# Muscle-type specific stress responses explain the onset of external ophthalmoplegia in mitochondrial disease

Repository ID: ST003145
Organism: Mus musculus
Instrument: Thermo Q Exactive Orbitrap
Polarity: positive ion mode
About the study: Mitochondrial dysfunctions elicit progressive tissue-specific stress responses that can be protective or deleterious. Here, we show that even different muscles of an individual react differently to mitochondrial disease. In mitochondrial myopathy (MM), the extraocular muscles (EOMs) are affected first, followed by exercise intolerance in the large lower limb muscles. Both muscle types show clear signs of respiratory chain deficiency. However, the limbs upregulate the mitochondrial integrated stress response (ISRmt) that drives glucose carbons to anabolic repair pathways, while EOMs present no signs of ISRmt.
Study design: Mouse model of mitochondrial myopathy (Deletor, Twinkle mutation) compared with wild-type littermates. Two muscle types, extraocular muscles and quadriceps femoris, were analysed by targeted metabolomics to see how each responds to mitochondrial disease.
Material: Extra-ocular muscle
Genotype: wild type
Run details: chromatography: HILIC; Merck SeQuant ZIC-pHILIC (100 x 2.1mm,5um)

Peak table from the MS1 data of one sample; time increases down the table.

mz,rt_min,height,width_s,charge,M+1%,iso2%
346.258,2.19,9.6e5,27,-,-,-
438.379,2.19,9.4e5,17,-,-,-
394.353,2.19,9.2e5,20,-,-,-
460.254,2.19,9.1e5,14,-,-,-
336.311,2.19,8.9e5,21,-,-,-
299.222,2.19,8.8e5,22,-,-,-
343.248,2.19,8.6e5,19,-,-,-
385.274,2.19,8.4e5,22,-,-,-
370.295,2.19,8.1e5,22,-,-,-
334.311,2.19,7.0e5,26,-,-,-
374.289,2.19,6.6e5,14,-,-,-
340.248,2.19,6.2e5,23,-,-,-
366.204,2.19,6.2e5,12,-,-,-
380.337,2.19,5.9e5,17,-,-,-
339.253,2.19,5.6e5,17,-,-,-
526.431,2.19,5.4e5,15,-,-,-
364.248,2.19,5.4e5,19,-,-,-
369.243,2.19,5.1e5,17,-,-,-
358.222,2.19,4.9e5,8,-,-,-
342.300,2.19,4.8e5,15,-,-,-
526.314,2.19,4.7e5,10,-,-,-
378.264,2.19,4.5e5,13,-,-,-
362.254,2.19,4.4e5,13,-,-,-
424.363,2.19,4.2e5,16,-,-,-
425.306,2.19,3.7e5,13,-,-,-
299.276,2.19,3.6e5,8,-,-,-
427.353,2.19,3.2e5,12,-,-,-
416.301,2.19,2.8e5,9,-,-,-
314.269,2.21,2.4e6,22,1,22,-
346.295,2.21,2.4e6,19,1,26,-
293.211,2.21,1.9e6,21,1,22,-
311.221,2.21,1.7e6,20,-,-,-
283.227,2.21,1.4e6,20,-,-,-
350.326,2.21,1.3e6,15,-,-,-
302.269,2.21,1.2e6,28,-,-,-
328.248,2.21,1.2e6,19,-,-,-
368.316,2.21,8.5e5,22,-,-,-
325.139,2.21,8.2e5,21,-,-,-
381.202,2.21,7.9e5,21,-,-,-
339.289,2.21,7.8e5,23,-,-,-
337.237,2.21,7.8e5,23,-,-,-
482.405,2.21,6.9e5,15,-,-,-
321.242,2.21,6.5e5,33,-,-,-
293.248,2.21,6.1e5,20,-,-,-
325.201,2.21,5.5e5,19,-,-,-
356.234,2.21,5.3e5,9,-,-,-
396.260,2.21,5.0e5,16,-,-,-
342.227,2.21,5.0e5,8,-,-,-
366.300,2.21,5.0e5,13,-,-,-
334.295,2.21,4.9e5,10,-,-,-
319.299,2.21,4.4e5,14,-,-,-
235.206,2.21,4.3e5,14,-,-,-
331.248,2.21,4.3e5,16,-,-,-
335.294,2.21,4.3e5,12,-,-,-
318.264,2.21,3.6e5,12,-,-,-
354.264,2.21,2.9e5,9,-,-,-
310.310,2.22,2.2e6,31,1,25,-
283.263,2.22,1.8e6,26,1,24,-
267.195,2.22,1.7e6,17,1,23,-
414.321,2.22,1.5e6,20,1,30,-
450.379,2.22,1.3e6,19,1,29,-
446.348,2.22,1.1e6,20,1,41,-
444.332,2.22,1.1e6,17,-,-,-
297.279,2.22,9.9e5,20,-,-,-
279.159,2.22,9.6e5,22,-,-,-
370.331,2.22,8.7e5,22,-,-,-
267.232,2.22,7.4e5,21,-,-,-
297.206,2.22,7.3e5,22,-,-,-
427.304,2.22,7.2e5,21,-,-,-
325.274,2.22,7.0e5,20,-,-,-
337.201,2.22,6.8e5,16,-,-,-
392.337,2.22,6.7e5,19,-,-,-
339.217,2.22,6.3e5,23,-,-,-
326.269,2.22,6.3e5,20,-,-,-
265.216,2.22,6.1e5,21,-,-,-
482.324,2.22,5.6e5,15,-,-,-
344.222,2.22,5.3e5,17,-,-,-
319.227,2.22,5.1e5,16,-,-,-
431.247,2.22,4.8e5,14,-,-,-
414.285,2.22,4.5e5,16,-,-,-
458.311,2.22,4.3e5,16,-,-,-
313.201,2.22,3.7e5,12,-,-,-
272.186,2.24,1.7e6,13,-,-,-
462.342,2.24,1.5e6,20,1,29,-
352.216,2.24,1.4e6,27,-,-,-
340.348,2.24,1.3e6,24,-,-,-
420.332,2.24,1.2e6,20,-,-,-
375.310,2.24,1.2e6,20,-,-,-
312.262,2.24,1.2e6,19,-,-,-
368.264,2.24,1.1e6,20,-,-,-
342.264,2.24,1.0e6,19,-,-,-
280.104,2.24,1.0e6,17,-,-,-
281.211,2.24,9.6e5,22,-,-,-
297.261,2.24,7.2e5,20,-,-,-
317.269,2.24,7.1e5,12,-,-,-
335.222,2.24,6.6e5,20,-,-,-
308.295,2.24,6.6e5,23,-,-,-
304.248,2.24,6.5e5,16,-,-,-
257.211,2.24,6.3e5,24,-,-,-
300.253,2.24,6.3e5,22,-,-,-
265.253,2.24,5.8e5,26,-,-,-
324.253,2.24,5.1e5,16,-,-,-
404.264,2.24,5.1e5,15,-,-,-
437.265,2.24,5.0e5,10,-,-,-
321.315,2.24,5.0e5,14,-,-,-
324.290,2.24,4.9e5,17,-,-,-
314.233,2.24,4.9e5,12,-,-,-
429.321,2.24,4.8e5,16,-,-,-
443.300,2.24,4.7e5,9,-,-,-
301.237,2.24,4.6e5,13,-,-,-
356.244,2.24,4.4e5,9,-,-,-
421.258,2.24,3.9e5,13,-,-,-
402.321,2.24,3.8e5,12,-,-,-
404.301,2.24,3.5e5,9,-,-,-
165.127,2.24,3.2e5,10,-,-,-
269.211,2.26,1.7e6,17,-,-,-
362.291,2.26,1.6e6,20,-,-,-
338.217,2.26,1.4e6,19,-,-,-
345.264,2.26,1.3e6,20,-,-,-
237.185,2.26,9.8e5,33,-,-,-
316.248,2.26,9.3e5,21,-,-,-
241.216,2.26,8.1e5,23,-,-,-
295.190,2.26,7.9e5,16,-,-,-
243.195,2.26,7.5e5,26,-,-,-
323.241,2.26,7.4e5,17,-,-,-
404.228,2.26,6.8e5,20,-,-,-
327.216,2.26,5.6e5,15,-,-,-
570.283,2.26,5.5e5,14,-,-,-
287.222,2.26,5.2e5,12,-,-,-
377.346,2.26,5.0e5,17,-,-,-
362.281,2.26,4.9e5,14,-,-,-
326.305,2.26,4.9e5,16,-,-,-
390.286,2.26,4.8e5,14,-,-,-
402.173,2.26,4.3e5,14,-,-,-
498.320,2.26,4.1e5,14,-,-,-
319.284,2.26,3.8e5,13,-,-,-
320.259,2.26,3.8e5,13,-,-,-
333.300,2.26,3.5e5,17,-,-,-
354.248,2.28,1.5e6,20,-,-,-
255.232,2.28,1.0e6,20,-,-,-
288.217,2.28,9.0e5,22,-,-,-
271.190,2.28,8.5e5,17,-,-,-
271.086,2.28,8.1e5,17,-,-,-
318.228,2.28,7.4e5,23,-,-,-
312.253,2.28,6.7e5,24,-,-,-
486.362,2.28,6.7e5,16,-,-,-
300.217,2.28,6.2e5,22,-,-,-
331.204,2.28,6.2e5,14,-,-,-
305.211,2.28,6.1e5,28,-,-,-
308.280,2.28,5.8e5,17,-,-,-
422.348,2.28,5.8e5,17,-,-,-
336.217,2.28,5.0e5,23,-,-,-
293.174,2.28,4.6e5,8,-,-,-
344.207,2.28,4.2e5,17,-,-,-
350.232,2.28,4.0e5,12,-,-,-
329.232,2.28,3.8e5,15,-,-,-
255.195,2.30,1.2e6,19,-,-,-
300.290,2.30,1.0e6,23,-,-,-
329.153,2.30,9.6e5,29,-,-,-
321.206,2.30,9.3e5,24,-,-,-
306.243,2.30,9.1e5,22,-,-,-
524.299,2.30,9.0e5,17,-,-,-
332.207,2.30,8.5e5,20,-,-,-
269.247,2.30,7.6e5,22,-,-,-
308.222,2.30,7.2e5,19,-,-,-
310.238,2.30,6.0e5,17,-,-,-
388.342,2.30,5.9e5,29,-,-,-
306.300,2.30,5.6e5,14,-,-,-
292.227,2.30,5.2e5,28,-,-,-
460.327,2.30,5.0e5,17,-,-,-
328.257,2.30,5.0e5,5,-,-,-
310.178,2.30,4.9e5,13,-,-,-
320.222,2.30,4.8e5,24,-,-,-
403.306,2.30,4.6e5,13,-,-,-
404.171,2.30,4.2e5,9,-,-,-
293.197,2.32,1.9e6,16,-,-,-
273.170,2.32,1.7e6,19,-,-,-
239.164,2.32,1.5e6,20,-,-,-
239.128,2.32,1.4e6,28,-,-,-
360.238,2.32,1.4e6,27,-,-,-
370.259,2.32,1.3e6,16,-,-,-
384.295,2.32,1.3e6,14,-,-,-
298.274,2.32,1.2e6,23,-,-,-
286.238,2.32,1.1e6,17,-,-,-
372.347,2.32,1.1e6,21,-,-,-
300.700,2.32,1.0e6,36,-,-,-
353.232,2.32,1.0e6,16,-,-,-
227.200,2.32,1.0e6,23,-,-,-
287.109,2.32,9.5e5,17,-,-,-
276.217,2.32,9.1e5,15,-,-,-
229.180,2.32,9.1e5,22,-,-,-
239.200,2.32,8.7e5,26,-,-,-
265.196,2.32,8.5e5,22,-,-,-
283.190,2.32,8.4e5,22,-,-,-
250.165,2.32,8.1e5,17,-,-,-
347.279,2.32,6.5e5,19,-,-,-
480.353,2.32,6.5e5,17,-,-,-
374.254,2.32,6.5e5,16,-,-,-
324.202,2.32,5.9e5,15,-,-,-
249.185,2.32,5.7e5,24,-,-,-
445.316,2.32,5.6e5,16,-,-,-
307.190,2.32,5.2e5,21,-,-,-
265.180,2.32,5.1e5,20,-,-,-
279.195,2.32,4.9e5,20,-,-,-
339.193,2.32,4.0e5,7,-,-,-
299.185,2.32,3.9e5,9,-,-,-
340.212,2.32,3.8e5,16,-,-,-
310.222,2.34,2.5e6,15,-,-,-
393.251,2.34,2.5e6,19,1,25,-
279.180,2.34,2.3e6,15,-,-,-
241.180,2.34,2.0e6,20,-,-,-
348.202,2.34,2.0e6,23,-,-,-
485.358,2.34,2.0e6,19,-,-,-
282.279,2.34,2.0e6,31,-,-,-
231.123,2.34,2.0e6,26,-,-,-
195.138,2.34,1.9e6,27,-,-,-
243.159,2.34,1.8e6,17,-,-,-
259.154,2.34,1.7e6,27,-,-,-
255.159,2.34,1.5e6,17,-,-,-
280.175,2.34,1.4e6,21,-,-,-
262.165,2.34,1.4e6,21,-,-,-
219.174,2.34,1.3e6,41,-,-,-
272.222,2.34,1.3e6,20,-,-,-
257.175,2.34,1.2e6,22,-,-,-
278.248,2.34,1.2e6,27,-,-,-
253.180,2.34,1.1e6,23,-,-,-
304.212,2.34,1.1e6,21,-,-,-
354.214,2.34,1.0e6,24,-,-,-
199.169,2.34,1.0e6,28,-,-,-
320.207,2.34,9.7e5,26,-,-,-
306.191,2.34,9.7e5,23,-,-,-
340.233,2.34,9.4e5,15,-,-,-
223.169,2.34,9.3e5,27,-,-,-
288.181,2.34,9.2e5,24,-,-,-
343.133,2.34,8.5e5,24,-,-,-
264.181,2.34,7.6e5,33,-,-,-
251.200,2.34,7.5e5,27,-,-,-
281.174,2.34,7.4e5,20,-,-,-
253.143,2.34,7.1e5,29,-,-,-
259.190,2.34,7.0e5,23,-,-,-
271.154,2.34,6.7e5,26,-,-,-
214.152,2.34,6.5e5,19,-,-,-
332.243,2.34,6.2e5,17,-,-,-
376.269,2.34,6.2e5,21,-,-,-
163.112,2.34,6.1e5,36,-,-,-
272.079,2.34,6.1e5,15,-,-,-
324.238,2.34,5.8e5,9,-,-,-
263.149,2.34,5.7e5,19,-,-,-
362.217,2.34,5.3e5,21,-,-,-
390.249,2.34,5.0e5,26,-,-,-
287.185,2.34,4.9e5,14,-,-,-
376.233,2.34,4.9e5,27,-,-,-
254.211,2.34,4.4e5,8,-,-,-
102.091,2.34,4.3e5,7,-,-,-
209.154,2.36,1.8e6,29,-,-,-
225.148,2.36,1.6e6,22,-,-,-
526.293,2.36,1.5e6,23,1,39,-
101.060,2.36,1.3e6,23,-,-,-
272.258,2.36,1.2e6,23,-,-,-
244.227,2.36,1.2e6,24,-,-,-
213.185,2.36,1.0e6,27,-,-,-
294.243,2.36,1.0e6,19,-,-,-
185.154,2.36,1.0e6,30,-,-,-
269.175,2.36,8.2e5,29,-,-,-
286.201,2.36,7.6e5,27,-,-,-
135.117,2.36,7.1e5,42,-,-,-
362.181,2.36,7.0e5,17,-,-,-
338.232,2.36,6.5e5,23,-,-,-
285.170,2.36,5.2e5,10,-,-,-
276.232,2.36,4.8e5,17,-,-,-
423.274,2.36,4.7e5,28,-,-,-
382.244,2.36,4.5e5,15,-,-,-
116.053,2.36,4.3e5,17,-,-,-
221.117,2.36,4.2e5,19,-,-,-
278.196,2.36,4.1e5,16,-,-,-
258.206,2.38,1.2e6,22,-,-,-
217.143,2.38,9.6e5,26,-,-,-
209.117,2.38,9.1e5,30,-,-,-
229.107,2.38,8.5e5,26,-,-,-
306.206,2.38,6.1e5,34,-,-,-
261.170,2.38,5.5e5,14,-,-,-
221.154,2.38,5.1e5,21,-,-,-
273.206,2.38,4.8e5,14,-,-,-
384.259,2.38,4.6e5,12,-,-,-
177.127,2.38,4.3e5,23,-,-,-
137.133,2.38,4.2e5,23,-,-,-
318.191,2.40,2.3e6,23,-,-,-
248.149,2.40,2.2e6,26,-,-,-
216.159,2.40,2.1e6,41,-,-,-
227.128,2.40,1.8e6,29,-,-,-
258.170,2.40,1.4e6,23,-,-,-
247.154,2.40,9.7e5,24,-,-,-
294.191,2.40,9.1e5,22,-,-,-
225.185,2.40,8.4e5,22,-,-,-
257.138,2.40,6.7e5,26,-,-,-
301.248,2.40,5.1e5,19,-,-,-
202.115,2.40,4.6e5,10,-,-,-
283.282,2.40,4.1e5,21,-,-,-
283.154,2.40,4.1e5,19,-,-,-
463.326,2.40,3.9e5,5,-,-,-
181.122,2.42,2.4e6,22,-,-,-
211.169,2.42,2.0e6,21,-,-,-
233.138,2.42,1.8e6,20,-,-,-
304.175,2.42,1.2e6,22,-,-,-
197.154,2.42,1.2e6,23,-,-,-
267.159,2.42,1.1e6,23,-,-,-
245.138,2.42,8.7e5,24,-,-,-
219.123,2.42,8.4e5,23,-,-,-
262.201,2.42,7.9e5,30,-,-,-
334.186,2.42,7.7e5,29,-,-,-
236.164,2.42,7.7e5,21,-,-,-
139.112,2.42,7.7e5,38,-,-,-
223.133,2.42,6.9e5,26,-,-,-
251.164,2.42,6.4e5,30,-,-,-
348.274,2.42,6.3e5,21,-,-,-
256.263,2.42,6.0e5,29,-,-,-
259.246,2.42,5.9e5,22,-,-,-
418.280,2.42,5.5e5,26,-,-,-
233.175,2.42,5.1e5,22,-,-,-
282.191,2.42,5.1e5,23,-,-,-
242.211,2.42,5.0e5,19,-,-,-
290.233,2.42,4.9e5,20,-,-,-
652.411,2.42,4.9e5,19,-,-,-
266.175,2.42,4.7e5,16,-,-,-
264.144,2.42,4.6e5,10,-,-,-
302.233,2.44,2.2e6,31,-,-,-
238.165,2.44,2.1e6,20,-,-,-
480.308,2.44,1.9e6,30,-,-,-
246.170,2.44,1.7e6,34,-,-,-
252.181,2.44,1.6e6,15,-,-,-
230.139,2.44,1.2e6,22,-,-,-
201.149,2.44,1.0e6,24,-,-,-
231.159,2.44,9.6e5,27,-,-,-
290.160,2.44,9.5e5,23,-,-,-
215.164,2.44,9.1e5,24,-,-,-
244.154,2.44,8.1e5,24,-,-,-
349.186,2.44,7.2e5,19,-,-,-
249.170,2.44,7.0e5,28,-,-,-
175.147,2.44,6.9e5,37,-,-,-
332.170,2.44,6.5e5,19,-,-,-
157.122,2.44,6.0e5,37,-,-,-
207.138,2.44,5.8e5,34,-,-,-
266.196,2.44,5.7e5,15,-,-,-
380.192,2.44,5.4e5,22,-,-,-
245.175,2.44,5.3e5,28,-,-,-
171.065,2.44,5.1e5,8,-,-,-
203.147,2.44,5.1e5,19,-,-,-
342.140,2.44,5.0e5,19,-,-,-
240.196,2.44,4.6e5,19,-,-,-
278.152,2.46,2.0e6,19,-,-,-
249.148,2.46,1.9e6,20,-,-,-
183.138,2.46,1.4e6,22,-,-,-
252.159,2.46,1.4e6,24,-,-,-
207.159,2.46,1.3e6,15,-,-,-
137.060,2.46,1.0e6,28,-,-,-
193.159,2.46,1.0e6,28,-,-,-
608.385,2.46,9.0e5,20,-,-,-
274.165,2.46,8.7e5,34,-,-,-
234.170,2.46,8.4e5,27,-,-,-
151.075,2.46,8.0e5,27,-,-,-
224.186,2.46,6.7e5,17,-,-,-
135.080,2.46,6.5e5,30,-,-,-
520.275,2.46,5.6e5,27,-,-,-
163.075,2.46,5.3e5,26,-,-,-
147.117,2.46,5.3e5,23,-,-,-
191.107,2.46,5.2e5,37,-,-,-
246.134,2.46,5.2e5,41,-,-,-
200.201,2.46,4.8e5,12,-,-,-
179.143,2.46,4.7e5,14,-,-,-
502.292,2.46,4.6e5,21,-,-,-
318.300,2.46,4.6e5,21,-,-,-
149.060,2.46,4.5e5,10,-,-,-
275.149,2.46,4.3e5,12,-,-,-
211.133,2.48,1.7e6,26,-,-,-
192.115,2.48,1.2e6,19,-,-,-
203.128,2.48,9.4e5,31,-,-,-
235.169,2.48,9.0e5,31,-,-,-
242.175,2.48,8.6e5,33,-,-,-
133.101,2.48,7.0e5,35,-,-,-
277.164,2.48,6.2e5,15,-,-,-
350.217,2.48,6.0e5,24,-,-,-
306.155,2.48,5.1e5,17,-,-,-
123.117,2.48,5.0e5,28,-,-,-
301.216,2.48,4.5e5,19,-,-,-
118.065,2.48,4.3e5,22,-,-,-
300.181,2.48,3.8e5,10,-,-,-
366.212,2.50,1.6e6,22,-,-,-
232.118,2.50,6.2e5,39,-,-,-
121.101,2.50,4.3e5,37,-,-,-
194.112,2.50,3.6e5,10,-,-,-
520.333,2.51,2.5e6,17,1,24,-
87.080,2.51,2.2e6,13,-,-,-
229.143,2.51,2.0e6,22,-,-,-
82.053,2.51,1.9e6,81,-,-,-
213.112,2.51,1.7e6,26,-,-,-
214.180,2.51,1.6e6,17,-,-,-
177.149,2.51,1.5e6,17,-,-,-
268.212,2.51,1.5e6,22,-,-,-
564.359,2.51,1.4e6,16,-,-,-
198.185,2.51,1.2e6,19,-,-,-
